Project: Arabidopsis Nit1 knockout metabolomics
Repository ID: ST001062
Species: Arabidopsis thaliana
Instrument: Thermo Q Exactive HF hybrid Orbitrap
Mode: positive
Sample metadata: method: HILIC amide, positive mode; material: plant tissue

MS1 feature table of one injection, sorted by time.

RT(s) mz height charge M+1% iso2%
612 195.959 2.4e6 - - -
612 325.917 2.3e6 - - -
612 348.933 2.0e6 - - -
612 127.982 1.8e6 - - -
612 307.906 1.8e6 - - -
612 391.859 1.3e6 - - -
612 111.541 1.1e6 - - -
612 276.933 1.1e6 - - -
612 409.870 1.1e6 - - -
612 316.053 9.7e5 - - -
612 363.890 9.4e5 - - -
612 350.832 8.4e5 - - -
612 332.907 8.2e5 - - -
612 432.885 8.0e5 - - -
612 214.100 7.7e5 - - -
612 368.843 7.0e5 - - -
612 302.927 6.9e5 - - -
612 580.839 6.9e5 - - -
612 451.357 6.2e5 - - -
612 330.404 5.9e5 - - -
612 284.890 5.5e5 - - -
612 208.040 5.1e6 1 12 -
612 171.006 3.2e6 - - -
612 136.922 7.9e5 - - -
612 331.925 7.4e5 - - -
612 386.378 6.1e5 - - -
612 118.065 1.9e6 - - -
612 145.000 1.5e6 - - -
612 125.995 6.2e5 - - -
613 125.993 1.4e6 - - -
614 125.981 1.4e6 - - -
615 308.218 4.4e6 1 14 -
615 77.039 6.2e5 - - -
616 167.022 8.3e5 - - -
616 142.977 7.5e5 - - -
617 77.039 5.9e5 - - -
617 74.097 2.5e6 - - -
619 184.003 9.0e5 - - -
619 131.129 5.9e5 - - -
619 112.112 3.9e6 - - -
621 214.101 8.8e5 - - -
621 118.065 1.8e6 - - -
621 84.045 1.2e6 - - -
622 77.039 6.2e5 - - -
622 112.112 3.7e6 - - -
622 129.980 1.4e6 - - -
622 88.076 5.2e6 - - -
623 112.112 4.3e6 - - -
624 77.039 7.0e5 - - -
625 74.097 2.6e6 - - -
626 74.097 2.8e6 - - -
626 184.074 9.6e5 - - -
627 72.081 1.6e6 - - -
629 112.112 2.8e6 - - -
630 84.045 1.2e6 - - -
630 102.055 9.2e5 - - -
632 77.039 7.0e5 - - -
633 102.055 7.4e5 - - -
634 118.065 1.7e6 - - -
635 163.133 2.5e6 - - -
636 118.086 3.0e6 - - -
636 102.055 1.0e6 - - -
637 118.065 1.8e6 1 10 -
637 74.097 2.7e6 - - -
638 102.055 9.1e5 - - -
638 146.160 5.6e5 - - -
639 143.997 2.4e6 - - -
639 112.112 1.5e6 - - -
640 118.086 2.9e6 - - -
640 163.133 2.7e6 - - -
640 141.000 2.4e6 - - -
644 118.086 3.2e6 - - -
644 118.065 1.6e6 - - -
644 112.112 1.5e6 1 9 -
644 72.081 1.2e6 - - -
644 102.055 8.7e5 - - -
644 74.097 2.7e6 - - -
644 61.040 1.1e6 - - -
646 84.960 4.2e6 - - -
647 84.045 1.4e6 - - -
648 129.139 3.6e6 - - -
648 74.097 2.7e6 - - -
648 61.040 1.1e6 - - -
648 116.071 6.2e5 - - -
648 102.055 1.1e6 - - -
649 101.079 5.5e5 - - -
651 118.065 1.8e6 - - -
651 84.045 1.4e6 - - -
651 61.040 1.2e6 - - -
652 84.960 3.3e6 - - -
654 167.013 4.0e6 - - -
654 74.097 2.6e6 - - -
654 79.021 8.8e5 - - -
654 118.086 3.3e6 - - -
654 112.112 9.6e5 - - -
655 118.065 1.8e6 - - -
655 84.960 2.7e6 - - -
656 129.139 2.4e6 - - -
657 131.129 5.7e5 - - -
659 74.097 2.1e6 - - -
659 214.074 5.8e5 - - -
660 74.060 5.6e5 - - -
660 74.097 2.8e6 - - -
660 118.065 1.7e6 - - -
660 61.040 1.2e6 - - -
661 102.128 5.9e5 - - -
662 118.086 3.7e6 - - -
662 74.097 2.7e6 - - -
662 84.045 1.4e6 1 7 -
663 118.086 3.2e6 - - -
665 118.065 1.7e6 - - -
665 74.097 2.2e6 - - -
668 84.960 1.8e6 - - -
668 84.045 1.3e6 - - -
669 130.050 2.7e6 - - -
669 61.040 1.3e6 - - -
669 79.021 6.4e5 - - -
670 74.097 2.4e6 - - -
670 84.045 1.3e6 - - -
672 74.097 2.1e6 - - -
672 61.040 1.3e6 - - -
672 129.139 9.1e5 - - -
672 102.055 8.5e5 - - -
673 163.133 2.5e6 - - -
675 84.960 1.4e6 - - -
675 118.065 1.6e6 - - -
676 118.086 3.6e6 - - -
676 74.097 2.6e6 - - -
677 77.039 8.0e5 - - -
678 74.097 2.1e6 - - -
678 61.040 1.6e6 - - -
678 102.055 1.1e6 1 4 -
679 214.080 9.9e5 - - -
681 84.960 1.3e6 - - -
682 118.086 3.6e6 - - -
682 163.133 2.3e6 - - -
682 118.065 1.8e6 - - -
683 118.086 4.0e6 - - -
683 202.126 1.6e6 - - -
683 84.045 1.6e6 - - -
683 148.059 9.2e5 - - -
683 191.122 9.0e5 - - -
683 72.081 8.0e5 - - -
685 118.086 4.0e6 - - -
685 118.065 1.6e6 - - -
685 129.139 1.1e6 - - -
685 102.055 1.1e6 - - -
685 132.048 9.5e5 - - -
685 74.060 5.6e5 - - -
687 163.133 2.4e6 - - -
688 141.959 6.4e5 - - -
688 74.097 1.6e6 - - -
688 217.089 7.3e5 - - -
689 84.960 1.1e6 - - -
689 102.055 8.9e5 - - -
692 236.074 8.9e5 - - -
693 84.960 1.0e6 - - -
694 118.086 3.6e6 - - -
694 84.045 1.7e6 - - -
694 160.079 1.1e6 1 8 -
694 102.055 1.1e6 - - -
695 61.040 1.6e6 - - -
696 118.065 1.6e6 - - -
696 84.045 1.7e6 1 6 -
697 233.112 7.1e5 - - -
697 74.097 2.4e6 - - -
698 125.986 1.6e6 - - -
700 214.101 1.1e6 - - -
700 77.039 7.9e5 - - -
701 84.045 1.6e6 - - -
701 102.055 1.0e6 - - -
702 125.986 1.6e6 - - -
702 118.065 1.6e6 - - -
702 61.040 1.7e6 - - -
702 216.095 7.3e5 - - -
703 118.086 3.4e6 - - -
703 130.050 3.3e6 - - -
703 259.148 1.4e6 - - -
703 129.139 1.0e6 - - -
703 125.986 1.7e6 - - -
703 118.065 1.7e6 - - -
703 79.021 8.4e5 - - -
703 182.985 5.8e5 - - -
704 141.001 2.3e6 - - -
704 232.120 1.6e6 1 7 -
705 214.099 8.4e5 - - -
705 74.097 2.2e6 - - -
706 61.040 1.5e6 - - -
707 118.065 1.5e6 - - -
711 144.982 6.3e5 - - -
711 84.044 1.4e6 - - -
713 118.065 1.9e6 - - -
714 118.086 3.3e6 - - -
716 214.102 9.7e5 - - -
717 163.133 2.6e6 - - -
718 125.986 1.0e6 - - -
718 118.086 3.1e6 - - -
718 118.065 1.7e6 - - -
718 61.040 1.7e6 - - -
719 84.045 1.3e6 - - -
719 74.097 2.4e6 - - -
720 214.078 1.1e6 - - -
720 214.080 9.4e5 - - -
723 118.086 3.3e6 - - -
723 74.097 2.3e6 - - -
725 130.050 2.2e6 - - -
726 74.097 2.3e6 - - -
726 84.045 1.3e6 - - -
728 118.065 1.8e6 - - -
729 61.040 1.7e6 - - -
730 118.065 1.8e6 - - -
731 77.039 7.5e5 - - -
731 72.081 6.1e5 - - -
733 163.133 2.5e6 - - -
734 118.065 1.8e6 - - -
734 84.045 1.2e6 - - -
734 118.086 3.3e6 - - -
734 61.040 1.7e6 - - -
734 102.055 8.0e5 - - -
735 84.045 1.2e6 - - -
738 84.045 1.2e6 - - -
740 214.080 1.1e6 - - -
741 118.086 3.0e6 - - -
741 74.097 2.1e6 - - -
741 79.021 6.8e5 - - -
741 116.071 6.6e5 - - -
741 146.165 4.5e6 - - -
741 84.045 1.1e6 - - -
742 107.967 7.4e5 - - -
743 118.086 3.1e6 - - -
743 125.986 6.5e5 - - -
745 74.097 2.2e6 - - -
748 102.128 6.4e5 - - -
748 146.165 4.4e6 - - -
749 61.040 1.5e6 - - -
750 84.045 1.1e6 - - -
751 74.097 1.9e6 - - -
751 77.039 7.1e5 1 4 -
752 74.097 2.1e6 - - -
752 61.040 1.6e6 - - -
752 102.128 7.4e5 - - -
752 102.055 6.3e5 - - -
752 79.021 6.0e5 - - -
752 72.081 5.4e5 - - -
752 118.086 2.9e6 - - -
752 118.065 1.9e6 - - -
754 163.133 2.5e6 - - -
756 61.040 1.6e6 - - -
757 107.967 9.9e5 - - -
758 118.065 1.7e6 - - -
759 214.102 8.1e5 - - -
759 74.097 2.1e6 - - -
759 61.040 1.6e6 - - -
759 102.055 5.8e5 - - -
762 118.065 1.9e6 - - -
762 84.045 1.0e6 - - -
762 102.128 7.2e5 - - -
764 116.071 5.7e5 - - -
766 118.065 1.9e6 - - -
766 61.040 1.6e6 - - -
766 74.097 1.9e6 - - -
766 102.128 7.2e5 - - -
768 118.086 2.3e6 - - -
768 118.065 1.6e6 - - -
769 61.040 1.4e6 - - -
770 146.165 2.7e6 - - -
770 118.086 2.6e6 - - -
770 84.045 9.9e5 - - -
770 116.071 6.7e5 - - -
771 102.128 7.7e5 - - -
771 77.039 6.5e5 - - -
772 88.076 5.2e6 - - -
772 74.097 1.9e6 - - -
772 61.040 1.5e6 - - -
773 102.128 7.9e5 - - -
775 74.097 2.0e6 - - -
775 102.055 5.8e5 - - -
776 118.065 2.0e6 - - -
776 88.076 5.1e6 - - -
777 77.039 6.5e5 - - -
778 146.165 2.1e6 - - -
778 116.071 6.3e5 1 8 -
778 233.186 6.1e5 - - -
779 163.133 2.5e6 - - -
779 118.086 2.1e6 - - -
780 61.040 1.4e6 - - -
781 88.076 5.2e6 - - -
781 107.967 1.1e6 - - -
781 116.071 6.5e5 - - -
782 74.097 1.7e6 - - -
782 163.133 2.4e6 - - -
782 61.040 1.5e6 - - -
783 118.065 2.1e6 - - -
783 214.080 7.7e5 - - -
785 88.076 4.9e6 - - -
785 74.097 1.8e6 - - -
786 214.102 8.8e5 1 10 -
786 77.039 6.8e5 1 4 -
786 84.045 8.6e5 - - -
787 118.086 1.9e6 - - -
788 118.086 2.2e6 - - -
790 74.097 1.7e6 - - -
790 84.045 8.9e5 - - -
790 163.133 2.4e6 - - -
791 88.076 4.5e6 - - -
793 146.165 1.1e6 - - -
793 102.128 9.4e5 - - -
793 116.071 6.6e5 1 8 -
794 84.045 8.6e5 - - -
795 61.040 1.4e6 - - -
795 92.037 6.8e5 - - -
796 107.967 1.0e6 - - -
798 61.040 1.5e6 - - -
798 107.967 1.2e6 - - -
800 118.065 1.9e6 - - -
801 74.097 1.3e6 - - -
801 118.065 1.9e6 - - -
802 84.045 9.1e5 - - -
802 102.128 9.0e5 - - -
802 118.086 1.7e6 - - -
805 88.076 4.4e6 - - -
805 118.086 1.6e6 - - -
806 84.045 8.4e5 - - -
806 92.037 7.1e5 - - -
806 118.065 1.9e6 - - -
807 74.097 1.6e6 - - -
809 163.133 2.4e6 - - -
810 214.099 1.1e6 - - -
810 77.039 7.3e5 1 7 -
810 74.097 1.7e6 - - -
810 102.128 9.1e5 1 7 -
811 61.040 1.4e6 - - -
811 116.071 6.2e5 - - -
811 84.045 9.2e5 - - -
814 88.076 4.3e6 - - -
814 118.065 1.8e6 - - -
814 84.045 8.1e5 - - -
815 116.071 6.5e5 1 7 4
815 118.065 2.0e6 - - -
816 118.086 1.3e6 - - -
816 107.967 9.3e5 - - -
816 102.128 8.5e5 - - -
817 214.102 7.2e5 - - -
817 88.076 4.3e6 - - -
817 74.097 1.3e6 - - -
818 84.045 7.4e5 - - -
819 163.133 2.4e6 - - -
820 118.086 1.2e6 - - -
820 102.128 9.0e5 - - -
820 92.037 7.3e5 - - -
820 74.097 1.4e6 - - -
820 61.040 1.3e6 - - -
820 84.045 8.2e5 - - -
822 107.967 8.1e5 - - -
823 84.045 8.0e5 - - -
824 118.065 2.0e6 - - -
824 61.040 1.2e6 - - -
825 116.071 5.7e5 - - -
826 102.128 8.4e5 - - -
826 101.079 5.4e5 - - -
826 170.118 1.6e6 - - -
827 61.040 1.2e6 - - -
828 116.071 7.1e5 - - -
828 102.128 8.8e5 - - -
830 163.133 2.5e6 - - -
832 118.065 2.1e6 - - -
832 74.097 1.3e6 - - -
832 88.076 4.1e6 - - -
832 101.079 5.4e5 - - -
833 102.128 8.1e5 - - -
834 88.076 4.0e6 - - -
834 61.040 1.2e6 - - -
835 77.039 7.5e5 - - -
836 118.065 2.0e6 - - -
836 130.050 2.4e6 - - -
836 116.071 6.8e5 - - -
837 84.045 6.7e5 - - -
837 92.037 9.5e5 - - -
837 102.128 7.9e5 - - -
837 74.097 1.5e6 - - -
837 84.045 8.0e5 - - -
837 60.045 5.6e5 - - -
838 118.065 1.9e6 - - -
838 102.128 7.9e5 - - -
838 77.039 5.9e5 - - -
840 84.045 6.9e5 - - -
841 118.065 2.0e6 - - -
841 88.076 4.1e6 - - -
842 102.128 7.6e5 - - -
842 61.040 1.1e6 - - -
842 118.065 2.1e6 - - -
843 73.065 7.4e5 - - -
843 74.097 1.6e6 - - -
843 83.060 8.5e5 - - -
844 84.045 6.6e5 - - -
846 92.037 1.1e6 - - -
847 84.045 7.2e5 - - -
847 869.834 5.7e5 1 66 19
848 141.001 1.9e6 - - -
848 214.102 7.6e5 - - -
